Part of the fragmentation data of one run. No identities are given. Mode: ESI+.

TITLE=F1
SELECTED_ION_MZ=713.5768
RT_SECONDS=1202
Peak m/z;Relative intensity
570.586;11
571.608;16
572.601;100
END

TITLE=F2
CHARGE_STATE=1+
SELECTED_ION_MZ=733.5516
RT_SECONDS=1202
Peak m/z;Relative intensity
120.967;55
145.999;5
164.009;100
184.075;22
225.223;4
272.298;4
401.209;4
419.219;3
448.284;8
570.551;85
592.533;79
610.543;3
690.511;19
733.553;5
END

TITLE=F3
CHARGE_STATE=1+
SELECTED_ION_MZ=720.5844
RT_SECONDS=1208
Peak m/z;Relative intensity
184.072;100
185.076;29
186.046;12
END

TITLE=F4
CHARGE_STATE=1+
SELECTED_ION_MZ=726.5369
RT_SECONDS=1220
Peak m/z;Relative intensity
266.298;2
267.331;4
361.283;20
362.287;39
363.327;25
364.282;80
365.271;100
366.262;52
585.506;5
683.591;4
708.511;42
END

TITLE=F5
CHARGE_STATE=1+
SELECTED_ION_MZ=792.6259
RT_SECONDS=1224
Peak m/z;Relative intensity
184.023;16
606.559;3
607.579;15
651.521;100
732.498;5
733.570;32
734.552;42
749.570;4
774.674;10
END

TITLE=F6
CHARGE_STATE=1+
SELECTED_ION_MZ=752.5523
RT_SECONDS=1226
Peak m/z;Relative intensity
362.396;11
364.299;75
365.320;100
366.295;48
387.317;28
388.319;52
389.327;39
390.363;23
391.356;34
392.377;14
611.728;7
693.529;7
709.499;16
734.558;60
END

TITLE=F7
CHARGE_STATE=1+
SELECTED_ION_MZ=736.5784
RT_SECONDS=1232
Peak m/z;Relative intensity
184.074;100
185.078;26
186.079;11
END

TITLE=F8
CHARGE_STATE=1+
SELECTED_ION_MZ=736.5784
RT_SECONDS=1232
Peak m/z;Relative intensity
184.007;100
185.037;26
186.005;11
END

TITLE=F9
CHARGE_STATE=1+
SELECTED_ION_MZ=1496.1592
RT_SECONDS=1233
Peak m/z;Relative intensity
734.528;61
735.569;100
736.582;48
748.635;9
749.671;14
750.591;7
760.547;59
761.586;91
762.600;51
774.587;12
775.626;16
776.596;8
918.723;7
1437.056;11
END

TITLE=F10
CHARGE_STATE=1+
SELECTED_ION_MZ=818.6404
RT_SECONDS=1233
Peak m/z;Relative intensity
184.075;100
480.463;6
578.527;13
633.837;4
677.815;12
760.635;75
END

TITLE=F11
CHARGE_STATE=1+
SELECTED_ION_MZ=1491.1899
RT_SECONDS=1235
Peak m/z;Relative intensity
713.636;3
730.592;6
731.624;59
732.628;52
745.673;3
746.698;4
760.571;96
761.594;74
774.653;8
775.600;6
884.557;2
942.471;4
943.622;91
944.634;100
END

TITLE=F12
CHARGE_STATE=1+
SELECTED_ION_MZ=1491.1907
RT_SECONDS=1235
Peak m/z;Relative intensity
713.615;2
730.573;6
731.625;52
745.685;4
759.969;6
760.620;76
761.635;3
774.589;7
884.706;2
943.579;100
END

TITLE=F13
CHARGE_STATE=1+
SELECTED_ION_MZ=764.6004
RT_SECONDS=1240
Peak m/z;Relative intensity
184.074;100
184.095;3
185.078;44
186.079;46
187.082;11
188.084;2
END

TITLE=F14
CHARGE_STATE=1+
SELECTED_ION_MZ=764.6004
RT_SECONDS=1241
Peak m/z;Relative intensity
184.041;100
185.042;46
186.024;48
187.088;15
623.595;3
END

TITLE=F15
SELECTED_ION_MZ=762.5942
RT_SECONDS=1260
Peak m/z;Relative intensity
184.050;2
184.074;100
185.078;22
186.079;8
END

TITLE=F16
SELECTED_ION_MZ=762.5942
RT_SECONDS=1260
Peak m/z;Relative intensity
184.064;100
185.083;24
186.067;8
441.318;3
506.363;11
719.642;5
762.586;28
END

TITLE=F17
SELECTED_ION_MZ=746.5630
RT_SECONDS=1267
Peak m/z;Relative intensity
176.993;24
184.074;100
184.098;3
185.078;13
198.089;2
324.045;3
570.554;9
592.533;7
603.536;5
604.545;7
605.544;54
END

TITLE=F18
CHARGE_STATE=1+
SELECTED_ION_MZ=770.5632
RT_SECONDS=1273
Peak m/z;Relative intensity
184.059;24
627.546;10
628.731;20
629.615;100
END

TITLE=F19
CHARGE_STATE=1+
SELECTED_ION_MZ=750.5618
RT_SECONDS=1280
Peak m/z;Relative intensity
146.982;2
184.074;100
185.078;24
186.078;9
END

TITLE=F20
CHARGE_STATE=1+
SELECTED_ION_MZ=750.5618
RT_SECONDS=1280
Peak m/z;Relative intensity
184.063;100
185.066;19
186.136;6
359.290;6
387.401;3
390.411;5
392.445;9
608.687;3
625.709;15
626.642;22
663.604;18
706.603;26
707.578;14
732.758;3
END

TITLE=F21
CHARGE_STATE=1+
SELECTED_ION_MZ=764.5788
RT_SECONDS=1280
Peak m/z;Relative intensity
184.087;2
280.320;3
361.380;3
378.293;100
387.323;52
404.335;14
623.501;3
663.450;3
746.579;13
END

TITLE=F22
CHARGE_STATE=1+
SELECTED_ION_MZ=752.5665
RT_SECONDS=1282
Peak m/z;Relative intensity
184.090;2
363.307;35
364.310;25
389.423;19
390.321;100
611.556;53
665.621;3
693.561;3
709.601;3
734.587;19
END

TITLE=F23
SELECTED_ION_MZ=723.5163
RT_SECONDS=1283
Peak m/z;Relative intensity
120.967;24
133.086;9
146.982;67
184.074;85
185.078;45
186.079;38
187.081;10
265.253;9
577.522;23
599.503;47
603.537;100
608.398;10
625.520;92
680.473;10
END

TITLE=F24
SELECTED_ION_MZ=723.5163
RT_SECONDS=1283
Peak m/z;Relative intensity
184.102;18
185.121;3
186.023;8
577.582;5
598.535;4
599.508;68
602.957;2
603.568;8
608.476;3
625.523;100
663.644;6
664.466;45
680.578;6
706.454;14
END

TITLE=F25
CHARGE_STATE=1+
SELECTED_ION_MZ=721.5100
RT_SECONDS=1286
Peak m/z;Relative intensity
140.055;2
184.074;100
185.078;51
186.079;46
187.082;9
253.106;2
291.234;2
339.859;2
339.896;2
414.343;2
443.446;2
461.906;2
549.287;2
707.099;2
END

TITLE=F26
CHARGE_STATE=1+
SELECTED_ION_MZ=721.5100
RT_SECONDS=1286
Peak m/z;Relative intensity
184.003;100
185.137;53
186.070;26
187.175;14
412.334;5
479.413;4
480.562;7
482.524;6
538.497;4
662.047;6
663.456;42
679.684;4
703.817;5
705.365;42
END

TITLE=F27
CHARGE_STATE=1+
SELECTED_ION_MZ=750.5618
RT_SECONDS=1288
Peak m/z;Relative intensity
184.074;100
185.078;24
186.079;10
END

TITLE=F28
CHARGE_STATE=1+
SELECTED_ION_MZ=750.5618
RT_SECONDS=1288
Peak m/z;Relative intensity
184.048;100
185.175;27
186.154;13
359.250;8
364.274;30
390.400;10
392.367;17
462.459;8
626.717;43
652.712;7
663.529;37
706.774;17
707.692;27
732.641;13
END

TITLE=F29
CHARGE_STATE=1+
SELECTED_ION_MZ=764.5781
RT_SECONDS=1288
Peak m/z;Relative intensity
93.070;4
95.086;4
102.128;39
109.101;3
121.101;3
146.982;4
184.074;100
185.078;18
186.079;10
280.300;5
359.258;7
378.279;8
387.291;40
406.310;3
END

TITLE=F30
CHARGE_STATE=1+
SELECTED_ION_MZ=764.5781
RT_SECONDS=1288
Peak m/z;Relative intensity
184.037;33
185.078;9
359.290;11
378.251;100
387.386;45
392.359;5
404.330;16
406.271;38
623.687;5
639.644;7
640.589;10
663.461;9
721.536;6
746.646;26
END

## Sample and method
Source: Homo sapiens
Acquired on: LTQ Orbitrap Velos
Sample: material: cells; time: 48 h; strain: HEK293T; treatment: viral protein ORF3a plasmid
Title: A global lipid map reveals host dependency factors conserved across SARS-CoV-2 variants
